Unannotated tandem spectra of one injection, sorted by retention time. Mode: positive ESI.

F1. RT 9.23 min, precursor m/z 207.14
71.892 5
72.920 11
83.027 2
88.048 2
88.974 6
95.001 2
104.946 4
106.998 6
108.996 3
116.960 8
119.012 10
121.050 6
123.073 5
129.053 26
130.881 30
132.873 23
134.882 2
143.098 2
145.052 12
146.063 2
146.995 25
149.107 7
150.910 42
160.985 45
162.161 4
164.148 3
165.042 53
171.122 2
175.052 13
175.962 2
176.913 3
178.087 4
178.950 51
188.994 100
189.960 4
191.881 18

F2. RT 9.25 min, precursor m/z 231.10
110.908 2
118.924 1
123.013 1
133.051 1
135.100 2
137.149 2
142.932 2
144.121 1
145.031 5
147.072 4
151.085 1
154.934 5
156.823 4
159.001 2
160.978 9
162.994 3
166.867 1
169.023 3
170.977 11
172.975 6
173.909 3
175.027 11
182.942 2
184.994 32
186.160 2
187.017 8
187.949 2
189.007 19
194.942 5
195.998 2
198.950 8
200.094 2
202.903 28
212.953 100
213.965 81
216.048 5

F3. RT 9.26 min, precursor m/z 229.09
92.002 1
104.895 2
121.001 2
124.901 2
129.026 2
134.929 2
141.067 2
143.027 2
147.069 2
150.990 14
153.027 15
154.965 3
157.107 2
158.952 16
160.980 2
164.945 2
166.998 2
169.105 6
171.016 4
172.991 7
174.998 1
178.895 2
181.114 2
182.957 32
184.910 10
186.931 30
192.953 14
193.934 4
196.022 2
196.937 8
198.144 3
198.979 2
200.998 23
210.972 96
211.941 100
214.028 14

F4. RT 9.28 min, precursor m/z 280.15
114.073 2
153.017 4
166.963 6
191.103 2
192.069 8
194.068 5
194.994 4
196.121 2
200.172 2
202.068 3
203.070 8
205.797 2
207.028 4
208.958 3
209.951 3
211.943 5
216.127 4
217.148 19
220.051 18
221.043 3
224.138 7
227.230 2
234.100 15
235.205 11
236.855 2
237.969 100
245.093 31
246.124 4
246.968 3
248.054 45
250.001 2
252.037 17
252.844 3
261.976 88
262.950 59
265.010 13

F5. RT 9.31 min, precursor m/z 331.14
125.937 2
167.012 2
174.871 2
192.900 2
194.063 5
207.095 4
225.051 3
229.105 3
231.022 2
235.243 3
239.081 2
243.205 2
247.245 3
250.887 5
252.754 3
253.295 3
254.958 2
256.979 9
259.006 11
260.136 3
267.043 15
268.151 3
271.078 5
272.992 3
276.965 3
280.829 3
285.044 27
288.934 3
295.053 7
296.153 2
299.034 12
301.041 3
303.097 11
312.994 100
314.087 11
316.180 3

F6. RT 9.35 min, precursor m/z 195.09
59.036 1
89.018 6
94.970 4
106.962 3
109.960 4
110.958 2
120.983 5
121.886 2
124.912 8
132.955 15
134.984 21
136.082 2
137.932 84
139.129 8
147.047 1
148.897 21
151.932 5
152.911 28
159.070 9
162.890 6
165.030 2
165.961 1
167.037 28
177.000 100
179.832 12

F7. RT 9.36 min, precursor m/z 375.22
175.084 1
205.062 2
212.939 4
221.171 2
223.072 1
227.217 1
229.171 1
234.953 2
241.089 2
250.018 1
255.023 1
256.768 2
267.097 1
273.128 3
275.071 3
280.925 2
286.914 2
291.179 1
292.870 2
295.007 2
299.121 2
311.115 5
313.078 3
315.035 2
317.031 3
321.215 4
327.158 2
328.949 15
331.127 4
333.280 2
338.912 12
340.178 1
343.272 9
347.186 4
357.018 100
357.845 7

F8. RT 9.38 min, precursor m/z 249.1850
82.890 3
94.941 4
96.890 2
98.925 2
106.942 3
108.902 9
110.943 4
118.941 4
120.966 13
122.970 7
132.945 13
134.936 6
136.994 5
146.973 14
148.966 3
150.939 23
156.991 2
158.977 1
160.940 5
163.021 2
164.957 25
170.948 2
173.030 9
174.969 13
176.906 2
178.972 3
184.993 2
186.953 7
189.047 33
190.987 31
192.929 5
202.964 16
205.028 64
207.008 25
212.915 9
230.987 100

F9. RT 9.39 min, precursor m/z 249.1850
85.064 8
99.080 47
105.070 3
107.085 14
109.101 3
119.085 7
121.101 17
123.080 7
123.117 9
131.085 3
133.101 13
135.080 5
135.116 3
137.096 6
137.131 2
145.100 5
147.080 4
147.117 13
149.133 3
151.112 100
157.102 4
161.096 5
161.132 4
165.127 78
171.117 3
173.132 5
175.112 5
187.149 5
189.127 7
189.164 6
191.143 11
203.144 3
205.158 18
231.138 9
231.174 5
249.185 5

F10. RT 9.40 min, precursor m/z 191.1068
94.968 2
96.994 2
97.942 2
99.944 1
107.935 2
115.961 4
118.864 15
120.924 2
122.000 1
132.031 2
132.930 1
138.933 5
146.023 2
146.923 1
149.978 8
155.977 13
159.891 3
164.014 4
174.017 100
174.939 11
177.133 1

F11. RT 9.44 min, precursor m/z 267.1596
115.907 2
119.991 1
133.175 1
136.841 2
143.063 1
149.123 1
156.962 1
159.096 2
162.120 2
168.029 3
181.980 7
193.965 1
195.055 1
196.185 1
198.061 1
204.124 3
204.938 36
208.107 2
209.150 1
210.101 3
212.000 1
215.108 3
222.143 4
222.751 2
224.013 7
225.961 5
232.080 4
232.928 39
235.959 15
240.083 3
250.040 78
251.034 100
252.990 5

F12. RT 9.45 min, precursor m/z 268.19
115.893 2
119.970 2
134.947 2
142.039 1
154.139 1
155.054 1
159.055 2
167.054 1
174.089 1
181.880 2
190.187 1
191.011 1
199.918 1
205.024 26
208.069 3
209.137 1
209.905 1
212.014 2
215.020 2
221.901 4
223.076 3
224.210 4
225.012 2
226.039 2
231.955 3
233.026 38
235.836 10
237.033 2
239.053 5
239.837 2
250.037 72
250.951 100
253.030 4
254.026 2

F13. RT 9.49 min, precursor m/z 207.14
73.007 7
88.878 2
95.028 3
99.049 1
101.096 2
106.880 2
111.131 1
119.050 5
121.085 1
129.012 9
130.974 22
131.980 5
133.029 19
134.902 3
136.974 7
144.963 6
146.879 16
149.056 5
151.043 23
156.982 2
160.943 20
162.959 6
165.027 8
170.954 2
175.035 8
176.043 1
177.031 2
178.980 20
188.939 100
190.197 3
191.954 8
192.844 1

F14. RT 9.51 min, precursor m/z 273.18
66.077 5
74.085 4
102.968 4
121.060 3
148.081 4
157.100 13
171.116 4
182.843 4
185.131 6
223.146 4
227.142 15
227.178 8
255.138 100
255.174 5

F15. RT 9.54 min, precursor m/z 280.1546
143.905 2
149.094 4
149.978 4
160.973 3
164.088 2
165.031 3
174.970 2
177.798 2
178.902 2
188.994 2
189.991 2
190.961 3
192.001 2
193.205 1
198.983 2
202.065 2
204.180 1
206.001 3
206.897 2
216.108 3
216.965 37
220.064 13
222.987 2
234.066 14
235.093 2
236.086 5
236.976 3
238.071 12
244.105 6
245.037 37
247.992 31
250.967 5
252.052 12
262.009 82
262.922 100
265.056 8

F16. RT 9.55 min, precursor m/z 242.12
77.971 30
78.917 6
90.987 11
105.002 5
110.076 6
111.965 6
120.955 12
126.906 3
131.030 4
144.163 3
157.171 6
158.031 20
159.125 7
162.941 3
163.967 25
166.122 4
167.945 17
172.012 9
174.014 9
181.954 9
185.044 3
185.930 100
194.003 15
196.077 38
197.007 16
198.051 81
199.086 17
200.083 90
206.825 6
209.915 30
213.205 9
214.038 37
215.040 3
224.110 94
224.998 13
226.995 21

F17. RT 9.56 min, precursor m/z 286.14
149.897 2
159.128 2
164.063 2
165.929 2
170.161 12
180.099 2
183.157 3
186.924 4
187.965 4
201.004 7
204.155 3
212.048 3
214.035 2
216.083 11
218.238 2
222.035 12
222.878 9
223.886 3
225.957 5
227.135 3
228.126 2
230.190 3
233.123 8
240.117 24
240.912 3
242.113 14
243.086 4
244.055 11
250.030 5
250.898 10
252.862 2
254.146 13
257.964 19
267.945 100
269.008 16
271.064 6

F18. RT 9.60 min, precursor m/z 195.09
82.004 2
85.965 1
88.889 14
94.983 4
107.008 7
108.997 3
110.033 5
118.915 5
120.880 13
122.874 4
125.111 6
127.082 3
133.005 9
134.129 2
134.952 35
136.035 4
137.011 13
138.002 66
138.975 9
146.874 1
149.058 36
150.986 7
151.939 3
152.984 29
153.833 3
158.925 7
163.051 18
163.803 1
165.026 23
165.984 1
166.999 30
168.040 1
176.950 100
180.039 9

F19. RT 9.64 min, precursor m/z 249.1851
105.070 5
107.085 7
109.101 4
119.049 6
119.085 16
121.101 6
123.080 4
131.085 9
133.101 29
135.080 5
135.117 4
145.101 9
147.080 4
147.117 33
151.112 6
157.101 6
161.096 100
161.132 5
163.112 4
165.127 5
171.117 7
173.132 12
175.112 20
177.127 4
185.133 4
187.148 9
189.127 17
189.164 32
190.135 5
191.143 24
205.158 7
207.138 10
207.174 4
213.164 8
231.174 60
249.185 7

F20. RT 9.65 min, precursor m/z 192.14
83.043 1
92.944 1
98.015 3
105.040 1
107.929 20
116.010 3
118.881 14
133.939 1
135.942 2
139.015 3
145.937 5
156.030 14
159.847 3
164.025 2
173.975 100
174.929 9

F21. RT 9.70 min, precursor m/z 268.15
123.003 2
149.017 1
155.926 2
160.901 1
175.953 2
179.910 1
181.156 1
186.058 1
194.154 2
205.015 9
205.999 1
207.975 5
210.013 5
211.039 1
211.900 2
214.998 4
222.126 8
224.200 4
226.139 2
232.076 4
233.018 33
236.084 3
236.926 2
238.009 4
239.048 2
240.079 1
249.956 47
250.945 100
253.070 5

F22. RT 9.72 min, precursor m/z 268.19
115.926 1
119.020 1
133.081 1
138.852 1
145.954 2
156.082 1
161.840 2
167.094 2
175.150 1
177.038 1
186.090 1
191.113 1
194.053 1
204.069 1
204.993 12
206.109 1
207.856 5
210.075 7
210.996 3
211.894 2
215.159 7
222.044 7
223.171 2
223.978 1
225.993 5
232.023 4
233.014 41
236.059 7
237.121 2
238.083 7
239.077 3
240.021 4
249.992 79
250.972 100
252.908 9
253.904 3

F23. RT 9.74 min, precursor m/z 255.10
120.964 2
131.017 1
132.863 1
135.077 2
143.112 1
146.942 3
153.084 2
154.913 1
156.876 4
158.871 3
162.940 1
168.977 3
170.934 1
177.046 1
181.036 7
187.091 1
191.116 2
194.951 25
196.994 1
199.031 7
201.013 2
208.990 54
211.000 5
212.119 2
212.912 10
218.987 15
223.013 7
225.842 1
226.935 12
236.980 100
238.054 4
240.068 4

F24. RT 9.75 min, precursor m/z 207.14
72.973 12
82.960 2
88.958 4
94.998 3
99.038 2
101.103 2
105.131 3
108.963 3
110.979 3
116.966 5
120.923 5
122.960 8
129.032 13
130.862 35
133.012 28
135.083 10
137.000 11
145.123 4
146.965 20
147.834 2
148.994 11
150.179 2
151.061 37
157.161 1
158.984 8
160.977 22
162.082 4
163.003 6
165.009 29
165.870 2
174.956 10
178.940 42
188.986 100
189.950 3
191.940 6
196.971 3

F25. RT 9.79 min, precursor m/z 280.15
105.017 1
195.974 1
200.943 51
201.899 100
204.068 1
205.863 2
212.047 1
216.967 11
219.023 1
220.037 4
234.155 6
235.080 1
238.105 3
244.310 3
245.049 8
247.970 9
252.119 5
262.112 24
262.911 28

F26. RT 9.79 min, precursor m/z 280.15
61.001 5
130.068 5
143.085 100
147.177 6
171.115 13
183.136 6
189.091 31
199.111 10
201.045 17
202.049 34
217.122 26
219.054 7
220.059 10
223.167 5
257.739 5

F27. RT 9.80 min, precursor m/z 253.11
126.969 1
135.025 2
137.114 2
141.004 2
147.127 2
148.931 2
151.026 2
153.089 1
155.005 2
161.020 2
164.964 4
170.911 2
174.922 3
177.110 1
178.990 3
180.980 1
183.079 1
189.073 5
190.996 1
192.943 8
195.120 2
196.929 12
199.098 1
203.043 2
206.955 33
209.039 4
211.043 4
216.998 12
221.095 6
224.985 5
234.939 100
236.030 10
238.029 4

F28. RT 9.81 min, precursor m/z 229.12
104.914 2
122.846 2
125.019 3
129.071 2
141.173 3
142.982 6
144.981 2
146.939 3
150.926 5
152.985 23
155.066 4
155.905 3
156.985 5
158.931 10
161.031 4
163.146 4
165.875 3
167.015 4
168.996 17
170.952 3
172.827 19
175.141 3
176.976 5
181.015 2
182.969 48
184.980 16
186.938 34
193.023 5
196.187 2
197.047 9
199.196 2
201.032 30
201.984 1
210.946 100
211.930 54
214.008 5

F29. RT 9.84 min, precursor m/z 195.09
88.931 21
93.117 2
97.004 2
106.896 7
108.973 6
110.877 2
117.066 4
121.006 15
122.876 5
125.026 5
130.882 2
132.906 15
135.005 39
135.867 7
137.029 6
138.016 89
139.060 21
140.869 1
148.919 33
150.872 4
151.986 2
152.981 18
153.905 3
159.023 6
162.983 6
165.962 1
166.925 31
168.039 1
176.948 100
178.032 3
179.997 18

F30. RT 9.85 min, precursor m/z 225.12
107.036 3
118.989 5
120.956 4
123.087 3
125.041 2
132.837 15
134.974 3
139.009 3
140.817 4
146.902 27
149.125 13
151.026 6
155.005 5
158.924 3
160.813 3
165.130 12
165.954 5
166.944 5
168.218 4
169.012 16
174.948 10
178.870 28
180.979 28
181.882 8
182.971 35
183.955 2
189.113 7
192.142 5
192.964 13
193.907 7
194.874 2
196.960 39
206.244 4
206.896 100
207.976 24
209.839 17

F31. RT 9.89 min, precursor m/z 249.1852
105.070 4
107.085 4
117.070 3
119.049 6
119.085 15
121.101 4
131.085 9
133.101 26
135.080 3
135.117 5
137.096 3
145.101 8
147.080 3
147.117 32
151.112 4
157.101 6
159.117 4
161.096 100
161.132 4
163.112 3
171.117 6
173.132 13
175.112 20
177.127 6
185.132 4
187.148 10
189.127 16
189.164 34
190.135 4
191.143 28
205.158 7
207.138 10
207.174 5
213.164 8
231.174 58
249.185 8

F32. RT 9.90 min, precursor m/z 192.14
97.959 2
107.870 4
115.940 4
118.921 12
136.084 7
149.889 2
156.032 13
159.952 1
164.006 3
173.989 100
174.914 3

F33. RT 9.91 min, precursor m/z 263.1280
112.061 1
135.051 3
146.990 2
167.986 1
174.046 1
180.038 1
189.911 2
196.960 3
200.022 8
201.028 3
202.103 1
203.954 7
206.034 1
207.010 2
208.057 2
210.115 2
214.053 3
217.051 2
218.073 8
219.020 7
219.744 1
222.018 20
228.127 6
228.910 28
231.759 3
236.045 5
246.065 64
246.905 100
249.204 1

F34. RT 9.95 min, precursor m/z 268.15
114.038 1
152.040 4
160.868 2
164.021 2
182.981 4
188.804 4
190.030 1
202.043 1
203.996 2
205.177 6
205.954 1
206.872 2
208.080 7
212.044 4
220.949 2
222.044 10
225.904 15
231.897 4
232.971 41
236.135 4
236.811 8
237.935 3
250.066 67
250.947 100
252.138 3
253.174 9

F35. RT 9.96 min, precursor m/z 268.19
111.875 2
116.078 5
116.902 3
122.099 2
123.030 1
148.823 2
152.058 6
162.122 1
165.956 2
183.108 3
184.033 2
185.989 5
187.064 3
190.046 2
190.992 5
191.847 3
194.090 3
203.034 2
205.048 4
206.063 4
207.771 6
211.972 6
217.906 2
222.109 14
224.032 14
225.055 4
225.939 7
230.176 3
233.030 43
237.953 5
240.040 16
249.983 100
250.954 83
252.170 3
253.006 12
253.955 1

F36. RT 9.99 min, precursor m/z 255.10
136.876 1
146.888 3
156.846 1
159.026 1
162.994 3
167.032 5
168.878 4
173.064 2
174.835 2
178.953 3
181.035 8
183.089 1
184.935 2
189.065 1
190.913 1
194.079 1
194.934 22
197.050 5
198.924 12
201.080 2
202.030 2
206.994 2
208.984 72
209.997 1
211.063 6
212.176 1
213.136 7
218.887 9
220.176 3
223.091 10
226.914 9
236.277 2
236.966 100
238.072 11
240.015 3

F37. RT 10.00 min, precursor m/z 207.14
70.991 3
72.017 6
72.983 9
88.919 8
94.863 4
101.067 3
104.942 3
106.858 7
108.995 3
116.974 7
119.048 11
121.041 6
122.930 9
129.166 15
130.889 24
131.870 6
132.840 23
135.000 5
136.919 12
137.958 2
145.043 9
146.953 33
148.949 10
150.897 36
156.991 3
159.028 6
161.007 42
161.941 5
162.963 6
164.912 31
171.078 6
175.031 12
178.952 27
188.967 100
189.936 4
192.089 9

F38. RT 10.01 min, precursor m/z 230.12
70.979 1
80.987 2
90.894 1
97.862 11
99.964 11
104.956 1
116.996 10
118.947 6
129.071 1
130.971 2
132.977 1
142.993 3
144.969 100
145.831 7
156.119 1
156.995 3
159.867 2
162.039 2
170.106 3
171.049 2
173.865 3
182.863 2
183.956 5
184.969 22
186.976 5
187.917 70
195.052 2
198.100 5
201.061 1
202.131 4
212.027 34
212.926 14

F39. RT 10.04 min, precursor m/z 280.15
200.920 5
201.931 9
217.004 7
220.063 2
223.813 2
234.107 3
236.948 2
244.835 5
246.967 10
247.932 100
252.024 2
262.095 12
262.881 21

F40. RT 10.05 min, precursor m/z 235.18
104.886 3
122.858 2
146.000 1
146.953 10
148.952 2
157.159 2
158.985 1
160.987 12
162.938 1
164.966 1
170.993 2
174.883 15
176.988 2
178.956 100
185.137 2
187.936 4
189.055 27
190.921 4
192.929 32
199.124 2
203.201 2
206.910 9
216.972 35
220.105 2

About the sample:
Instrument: LTQ Orbitrap XL
Study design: Non-target screening of polar organic contaminants in Swiss wastewater effluent using high resolution MS/MS.
Preparation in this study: LC-HRMS/MS on LTQ Orbitrap XL, positive electrospray ionization mode.
Method: positive mode, LTQ Orbitrap XL
Material: wastewater effluent
Title: Characterising Swiss Wastewater with HR-MS/MS 2014
